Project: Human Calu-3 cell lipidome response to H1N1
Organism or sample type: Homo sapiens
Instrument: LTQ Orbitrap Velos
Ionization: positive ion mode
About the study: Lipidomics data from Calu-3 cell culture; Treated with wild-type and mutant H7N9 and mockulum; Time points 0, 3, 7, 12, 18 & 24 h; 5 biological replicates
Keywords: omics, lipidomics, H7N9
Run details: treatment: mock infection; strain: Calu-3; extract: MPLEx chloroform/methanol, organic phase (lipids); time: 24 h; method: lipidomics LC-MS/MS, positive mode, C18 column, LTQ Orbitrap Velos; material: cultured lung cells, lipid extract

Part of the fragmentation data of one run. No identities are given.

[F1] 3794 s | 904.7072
mz,intensity
184.1429,72
395.2679,6
593.6169,16
594.4988,12
617.7816,5
620.5521,6
638.4706,7
666.6528,14
710.4696,13
721.6122,84
722.6610,8
742.7734,8
801.8997,6
844.9010,12
845.7600,100
846.6908,12
886.2072,11
886.8397,22

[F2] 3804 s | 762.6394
mz,intensity
183.9952,100
184.9641,10
335.3514,4
479.3401,5
485.4845,5
494.3651,4
496.1835,4
538.4311,5
590.4733,6
617.6600,15
664.4607,6
704.6459,4
705.2607,5
718.9722,5
744.8905,4
753.4919,5
762.6295,68

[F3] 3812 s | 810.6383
mz,intensity
95.0855,6
121.1014,4
135.1163,3
146.9817,48
184.0730,100
185.0774,4
207.9974,8
264.2683,20
337.2735,35
363.2889,11
391.3200,16
419.3517,12
474.3680,6
605.5928,14
627.5142,8
627.5935,5
751.5613,39
810.6496,8

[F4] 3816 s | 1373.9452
mz,intensity
504.6769,28
640.5944,32
659.2719,35
712.2935,48
722.7345,49
735.8206,22
741.6292,33
802.9078,43
852.5375,46
889.0427,29
929.8730,39
1117.8711,30
1211.6849,25
1310.8865,100
1316.8035,29
1344.6489,33
1355.5824,24
1356.3932,55

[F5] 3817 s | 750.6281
mz,intensity
184.0872,29
327.1772,51
345.2692,64
429.3821,40
430.3159,75
431.4559,24
457.4571,24
466.4309,27
469.2917,28
486.5484,51
497.4728,43
604.8507,25
605.7454,86
626.6410,26
627.6429,100
653.9874,29
689.5662,28
744.9086,30

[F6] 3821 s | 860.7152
mz,intensity
184.0488,85
387.2957,17
474.4027,100
578.6896,18
655.3602,63
719.7913,30
737.7836,17
760.8110,22
763.6838,19
800.9882,17
801.6707,56
802.5320,21
803.8076,23
817.6619,39
818.5083,19
827.8250,28
831.0583,51
842.9221,42

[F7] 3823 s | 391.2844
mz,intensity
149.0318,3
151.1140,5
177.0938,8
200.9295,6
221.1188,6
279.3100,3
293.2933,8
294.3253,100
295.3182,7
299.3025,41
333.2434,4
382.3722,9

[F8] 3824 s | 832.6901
mz,intensity
183.9881,100
184.9945,11
355.2722,6
448.3206,6
464.4249,6
633.4879,8
647.1154,6
647.7346,25
649.6409,6
690.6537,6
691.7676,15
709.7633,12
773.7109,8
789.6451,58
790.7650,8
814.7321,16
815.6912,6
824.2075,9

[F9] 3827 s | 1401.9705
mz,intensity
577.8877,27
629.5803,19
727.5644,19
829.0299,18
879.5688,21
946.5234,90
993.9556,21
1053.6245,21
1086.0450,54
1138.0911,47
1257.1580,35
1290.8844,46
1357.9330,48
1366.6005,29
1383.3295,45
1384.1301,74
1384.8496,37
1401.9731,100

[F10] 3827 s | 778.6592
mz,intensity
124.9998,3
146.9818,6
184.0732,100
185.0769,25
186.0776,10
654.6155,22

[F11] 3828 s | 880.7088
mz,intensity
183.9638,100
184.9615,21
186.0744,4
695.7283,6
697.6373,13
739.7631,29
821.6169,54
822.5751,5
862.8069,6

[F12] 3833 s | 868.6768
mz,intensity
184.0612,100
492.5446,9
503.1981,10
586.5652,12
588.6727,11
604.8650,9
606.5323,10
635.5189,10
683.6417,12
685.5908,24
705.8102,7
712.9067,6
744.8276,7
809.7433,6
825.6609,11
842.1641,8
850.8733,10
861.0703,8

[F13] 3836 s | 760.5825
mz,intensity
184.0847,100

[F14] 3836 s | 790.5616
mz,intensity
184.1609,100
185.0436,8
185.8461,5
472.3747,4
562.5078,13
605.5721,21
610.8328,9
629.9291,4
649.5927,8
666.7839,8
692.5773,7
731.5338,5

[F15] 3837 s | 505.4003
mz,intensity
156.1727,31
265.1532,45
319.8023,13
389.6553,100
449.1780,38
463.3706,79
487.3658,22
489.0065,20

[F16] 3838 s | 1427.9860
mz,intensity
573.4930,89
574.7366,44
656.2747,32
766.7114,42
833.8188,60
916.2301,47
930.2219,33
1057.8328,31
1125.9108,49
1170.4208,39
1190.7760,68
1199.1881,41
1268.2632,54
1330.2577,48
1377.0945,100
1383.5795,33
1402.0502,50
1409.8469,53

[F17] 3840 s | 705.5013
mz,intensity
184.0731,41
185.0768,4
327.0778,52
453.2186,92
579.3591,100
705.5006,55

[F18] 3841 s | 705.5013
mz,intensity
453.3033,7
579.4198,100

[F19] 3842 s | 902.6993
mz,intensity
183.9976,100
464.4094,3
520.5084,11
592.4802,8
761.7556,4
841.5269,4
842.7167,56
843.6775,98
859.6926,4
884.8497,9
885.7101,3

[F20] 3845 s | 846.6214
mz,intensity
184.0334,13
274.9511,7
339.3583,4
343.1349,4
464.4842,6
505.2057,4
543.1710,5
573.5950,32
632.8794,8
661.6756,9
748.7349,7
801.0165,7
802.8119,5
811.5815,9
828.9414,14
833.4355,4
837.6500,6
846.6304,100

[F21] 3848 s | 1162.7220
mz,intensity
390.1119,14
464.3862,22
514.5194,17
519.4647,12
552.4442,14
639.4963,21
661.6984,26
815.7192,24
818.3663,22
837.7869,13
924.8011,13
978.8551,12
1102.9258,20
1119.8477,12
1145.0682,100
1145.7094,31
1146.4952,14
1153.3319,15

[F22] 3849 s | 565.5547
mz,intensity
127.0856,15
217.0364,9
235.2626,16
281.2661,93
309.3595,58
347.2335,38
397.3933,27
467.4083,25
481.5065,48
508.2605,30
547.6488,87
551.2366,100

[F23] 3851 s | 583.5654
mz,intensity
182.2213,6
289.1252,6
303.0488,11
311.7888,7
313.2780,10
315.3719,7
362.2425,18
389.2082,5
393.3136,12
428.1536,8
469.4047,7
483.7295,9
495.4973,7
523.6740,27
541.4659,26
547.8174,8
565.5752,100
566.5580,11

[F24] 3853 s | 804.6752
mz,intensity
184.0458,100
185.0336,29
186.1048,5

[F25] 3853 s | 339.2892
mz,intensity
107.0855,5
109.1363,16
121.1251,13
123.1274,5
125.0833,7
135.0568,27
137.0741,5
139.1165,6
149.1909,14
151.1364,7
163.0864,8
165.1800,7
177.1962,9
191.1644,3
247.2043,55
265.2780,100
321.2821,10

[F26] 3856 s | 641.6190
mz,intensity
183.1953,20
209.1086,9
283.2849,9
313.2120,10
342.2673,14
499.5912,11
567.6265,2
641.6261,100

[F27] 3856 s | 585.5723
mz,intensity
133.8770,12
191.0510,13
261.1077,17
340.2638,10
371.3445,26
417.2421,7
445.2711,6
446.3705,7
481.3721,27
483.3302,14
491.5425,10
525.4316,12
535.5895,22
558.3606,9
566.5215,7
567.6680,100

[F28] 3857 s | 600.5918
mz,intensity
135.1211,16
145.1368,15
161.1079,19
163.1815,26
177.1604,14
179.2133,14
190.1474,12
201.0426,14
247.2981,22
263.2631,100
264.3056,51
265.2928,90
319.3647,75
320.3664,50
321.3126,73
526.1782,13
527.3489,45
591.9120,15

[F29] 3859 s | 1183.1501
mz,intensity
501.2923,10
596.3453,6
646.9989,36
660.6738,17
700.7635,20
913.8119,14
931.5594,13
953.7860,9
1021.8503,15
1123.5703,9
1126.0526,6
1126.8241,19
1128.3896,8
1141.2515,21
1148.0490,14
1150.9827,31
1165.0979,100

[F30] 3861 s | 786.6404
mz,intensity
183.9715,44
294.3581,3
364.2551,20
392.2520,100
395.3492,37
420.3897,7
423.3337,10
474.4409,18
727.5763,4
768.6619,41

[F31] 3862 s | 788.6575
mz,intensity
183.9877,100
394.7673,10
406.1331,5
461.3616,10
462.3090,47
463.3026,18
464.0321,16
490.5097,10
596.1650,16
623.6193,4
648.0309,14
729.6125,7
732.7693,4
758.4410,11
760.3539,13
770.7675,6

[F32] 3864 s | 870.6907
mz,intensity
184.0216,100
462.2118,7
464.3694,5
490.5143,7
492.5495,4
546.2960,6
588.5214,13
606.5471,6
772.7240,6
788.5502,11
789.7356,7
811.6340,6
814.4299,53
815.6232,5
841.2523,5
843.4180,30
844.3695,5
852.5088,13

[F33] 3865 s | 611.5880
mz,intensity
222.0822,39
268.1314,27
331.7593,84
347.3844,51
397.2876,22
451.5324,45
551.4594,40
552.2746,54
587.2049,67
592.4471,100
594.2092,84
598.2488,59

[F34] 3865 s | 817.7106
mz,intensity
184.0045,100
185.0886,32
186.0825,12
634.7241,23
678.7255,12
709.3846,26
710.4103,10
721.6042,29
760.7477,14
801.8868,19

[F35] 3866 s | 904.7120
mz,intensity
184.0290,65
520.3576,10
617.5220,13
619.5116,10
623.2309,7
662.6286,7
709.4878,13
710.5403,100
718.6615,11
822.8835,9
832.1576,10
844.6188,12
845.8518,42
846.7926,9
876.9811,12
886.1282,12
887.7129,7
890.5879,8

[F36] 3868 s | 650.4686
mz,intensity
347.0389,4
348.2776,5
349.2375,4
386.2681,8
387.2756,8
388.3589,5
441.3341,12
442.3329,60
443.3165,100
444.3287,59
593.4577,22
594.4692,42
632.6832,4

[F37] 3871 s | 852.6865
mz,intensity
183.9689,100
566.5724,3
711.6057,16
792.5892,10
793.6240,57

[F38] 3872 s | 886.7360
mz,intensity
184.0520,100
492.4708,33
552.8280,18
606.2735,24
631.6428,40
672.6749,18
703.6169,51
709.2732,34
710.5796,21
711.4623,27
743.2559,26
826.8903,61
827.8127,40
850.7211,18
859.3967,18
868.2018,33
868.8263,53
869.8937,33

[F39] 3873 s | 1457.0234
mz,intensity
580.2927,26
809.5308,100
825.8042,49
828.8118,43
839.4686,29
847.6974,51
857.7887,38
869.3464,29
895.7150,31
934.8044,28
1041.2184,29
1158.6655,35
1274.0602,31
1321.2593,31
1397.6932,96
1414.2748,52
1414.8990,94
1439.3826,41

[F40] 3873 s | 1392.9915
mz,intensity
679.5640,14
742.4624,26
768.5203,32
791.4498,23
800.5507,66
866.8492,34
965.6917,30
971.0413,38
1030.5443,48
1042.1246,24
1090.1226,30
1165.3319,17
1186.8048,16
1331.4209,20
1332.5751,63
1360.9285,32
1374.3444,100
1375.2823,60

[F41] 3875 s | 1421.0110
mz,intensity
612.7870,32
817.4152,34
822.6593,51
827.4956,58
837.6194,41
845.4854,63
846.5522,100
854.7354,75
856.6466,36
871.5715,50
993.1459,26
1151.4658,41
1192.8646,51
1262.7122,28
1377.3528,44
1385.1716,24
1402.5664,46
1403.4523,64

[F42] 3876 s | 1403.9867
mz,intensity
525.4523,16
564.7034,15
580.2274,12
755.5243,71
756.4271,100
757.3466,58
794.6106,16
825.2589,11
836.8135,14
1060.0033,15
1064.1812,10
1174.6263,16
1296.6597,10
1301.1665,13
1360.8333,14
1368.3129,15
1386.6299,43
1395.6389,18

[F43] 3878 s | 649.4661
mz,intensity
347.1736,4
348.2306,4
385.2041,7
386.2440,9
387.2730,6
441.3574,22
442.2955,90
443.3077,100
444.3790,16
592.8085,9
593.4502,39
594.5061,9

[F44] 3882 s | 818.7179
mz,intensity
183.9790,100
185.0781,17
633.6989,16
677.7161,8
759.5988,3
800.7767,15

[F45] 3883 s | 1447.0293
mz,intensity
575.5771,16
576.5361,15
825.4561,12
844.8636,26
845.5967,21
847.5575,17
853.5835,50
854.5267,21
871.5190,100
872.6359,46
873.5248,20
879.4623,17
880.6466,15
897.5979,16
898.6035,27
899.7466,24
900.5594,27
1428.2772,16

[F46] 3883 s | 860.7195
mz,intensity
184.0722,32
412.2093,6
476.4568,30
511.6081,4
521.5941,5
560.5425,4
589.9640,4
604.2708,4
643.7235,6
710.2003,4
737.8198,8
803.2555,6
804.3882,7
817.7939,95
830.6968,5
842.9020,17
843.8479,7
860.7314,100

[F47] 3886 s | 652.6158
mz,intensity
184.0855,18
257.1812,19
294.1536,21
297.2903,41
345.3835,9
355.4365,18
365.3268,23
395.0223,30
429.2795,11
550.6035,18
596.6095,52
597.5117,36
617.5200,48
634.6545,90
635.4321,100

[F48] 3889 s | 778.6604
mz,intensity
183.9503,100
184.9770,26
186.0221,11
392.3125,4
654.6552,19
760.6411,3
778.6532,9

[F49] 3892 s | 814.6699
mz,intensity
184.0332,100
219.2212,23
275.2023,14
353.3240,29
364.4029,23
462.3849,15
488.1454,38
501.5452,14
531.3957,17
550.6348,38
577.6271,22
578.6906,76
751.8253,31
754.5641,20
755.6824,29
779.8829,23
797.0420,20
814.6671,74

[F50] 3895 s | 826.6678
mz,intensity
183.9894,100
766.6165,7
767.6270,81
809.0464,4

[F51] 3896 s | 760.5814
mz,intensity
184.0308,100
743.8053,4

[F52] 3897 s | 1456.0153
mz,intensity
575.5695,16
601.6425,70
602.6283,100
603.7070,42
760.6936,16
806.7725,25
813.6870,15
851.4924,27
852.3546,14
861.7573,18
868.7977,17
877.6061,53
879.5212,22
880.6622,47
969.8585,23
1029.7996,14
1229.7964,15
1336.8890,14

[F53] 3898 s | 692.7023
mz,intensity
183.9793,100
404.2375,4
460.3943,5
634.6205,6
674.6874,9
675.5984,11

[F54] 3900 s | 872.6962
mz,intensity
184.0180,100
185.0619,20
185.9827,8
464.4729,3
687.7148,80
829.6495,6
854.7061,12
855.6876,8

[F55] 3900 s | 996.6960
mz,intensity
308.0951,64
481.5288,33
502.5379,43
546.3853,36
604.2563,18
709.6782,51
733.4324,38
743.9099,45
745.8530,100
820.2026,83
853.0975,21
896.4745,26
940.9501,60
959.1343,31
960.9331,76
972.1935,28
978.0560,62
979.0361,19

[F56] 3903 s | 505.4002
mz,intensity
154.8636,27
189.0252,23
245.0352,26
252.8454,70
281.2856,30
322.9348,28
343.0775,100
382.2832,15
446.3176,45
488.5558,72

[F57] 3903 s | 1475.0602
mz,intensity
599.5419,7
600.5901,4
601.5667,26
602.6343,6
857.5369,5
872.8268,4
873.5636,19
874.5920,11
875.5342,100
876.5520,21
877.5791,7
899.7411,4
900.6537,3

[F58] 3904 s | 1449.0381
mz,intensity
511.3114,28
574.5912,33
576.6841,77
598.5599,9
601.5658,11
829.4954,14
847.6177,73
848.4160,100
849.6138,32
850.5262,23
858.6359,26
873.5033,41
874.5752,13
875.6210,44
876.4883,45
1380.3038,9
1404.7162,7
1430.9254,5

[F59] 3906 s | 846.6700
mz,intensity
184.0487,100
185.0664,22
376.4151,15
452.2905,18
506.2196,6
513.2068,18
604.5935,15
661.5971,18
663.6765,14
664.5757,10
697.3528,10
715.5186,22
723.5985,28
746.6152,20
787.6409,26
818.9586,9
819.8248,7
829.7925,17

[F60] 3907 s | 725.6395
mz,intensity
194.1648,2
301.0444,2
329.3600,4
348.2169,2
365.3477,2
368.2748,1
493.5167,4
557.7120,2
602.4872,1
640.8441,1
652.3727,2
664.9496,2
666.5570,4
689.6670,1
698.1071,4
707.6780,3
725.6361,100

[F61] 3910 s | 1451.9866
mz,intensity
95.0859,5
109.1007,3
121.1011,5
135.1167,4
176.9916,3
256.9580,12
265.2527,4
274.9689,100
275.9725,9
276.9730,4
574.4882,4
575.5019,17
576.5060,22
577.5103,8
601.5184,12
602.5215,19
603.5261,12

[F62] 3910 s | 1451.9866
mz,intensity
575.7171,25
576.5839,16
577.7054,10
601.6393,47
602.5654,65
603.8271,13
607.3785,6
848.5541,10
849.5992,61
850.6276,100
851.8086,23
852.8394,7
875.3202,44
876.6750,27
877.4971,31
879.6062,35
890.7894,16
1400.2828,7

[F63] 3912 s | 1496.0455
mz,intensity
599.8301,23
720.6382,24
721.7533,23
748.9912,37
776.6904,48
803.8708,20
876.6682,17
877.7540,36
878.6053,19
879.5818,70
881.4839,48
894.7177,35
896.9877,71
897.7405,100
1438.8508,35
1464.2446,18
1477.9901,28
1479.2318,20

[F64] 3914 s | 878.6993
mz,intensity
184.0305,100
592.5793,8
737.7936,10
818.8167,3
819.7555,10
835.7224,8

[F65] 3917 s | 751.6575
mz,intensity
124.9995,3
184.0730,100
185.0765,33
186.0774,30
327.1741,5
387.2867,6
388.2951,3
653.4915,44

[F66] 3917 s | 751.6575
mz,intensity
183.9990,34
185.0593,17
186.0622,13
364.2283,10
365.4339,6
387.2980,5
388.3131,5
390.3521,8
391.3465,4
653.5630,100
654.5864,14
708.5646,4
709.5844,13
733.1344,6
733.8440,13
734.7170,9
735.6642,5
751.6665,28

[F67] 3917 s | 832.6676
mz,intensity
184.0729,100
185.0766,10
186.0773,9
691.6488,11

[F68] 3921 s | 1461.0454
mz,intensity
575.9380,43
602.7339,18
647.9780,22
689.4193,17
737.0137,21
858.0735,22
859.7239,100
860.7828,30
861.6190,25
862.9330,18
867.6271,19
871.4667,58
879.4896,18
1036.9852,34
1256.0516,20
1378.1740,37
1390.2789,28
1443.4038,81

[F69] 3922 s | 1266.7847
mz,intensity
509.3830,36
652.1998,69
685.5507,31
797.5565,42
856.9135,92
945.7744,62
1011.9617,49
1159.8951,38
1168.1855,52
1186.0444,58
1192.2487,49
1207.3241,76
1209.8805,43
1213.0818,54
1245.6489,100
1249.0668,95
1250.3275,77
1258.7340,79

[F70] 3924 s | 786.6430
mz,intensity
184.0357,100
321.0809,13
343.9667,7
364.3286,8
392.2109,26
392.9322,18
423.3446,19
476.5173,4
534.4498,6
552.3190,5
557.5154,10
642.8509,9
662.7421,6
726.6440,9
768.6858,51
769.7773,6

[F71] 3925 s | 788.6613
mz,intensity
184.0586,100
184.8838,4
524.5345,7
532.6152,3
561.6881,5
766.3995,9
770.6998,19
772.9678,3

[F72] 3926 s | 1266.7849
mz,intensity
335.1532,20
475.3227,26
795.5525,19
796.8401,17
827.5664,16
838.9478,28
900.7471,20
1037.1615,12
1041.7413,15
1098.7446,46
1105.9097,12
1127.1360,22
1144.6608,21
1155.1064,18
1188.8186,17
1205.4037,29
1210.7902,100
1248.2255,62

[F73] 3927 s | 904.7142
mz,intensity
183.9800,100
592.6028,6
763.6829,24
844.7085,5
845.6544,6
861.6880,4
886.9729,7

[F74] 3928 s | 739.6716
mz,intensity
203.2251,12
425.4830,19
426.4366,14
453.4882,100
468.4232,10
469.7259,13
538.5639,24
576.7081,13
577.6183,12
593.6039,53
594.5504,10
615.6783,18
641.6091,19
681.7625,21
697.6522,12
721.6337,56
722.9023,10
725.1328,12
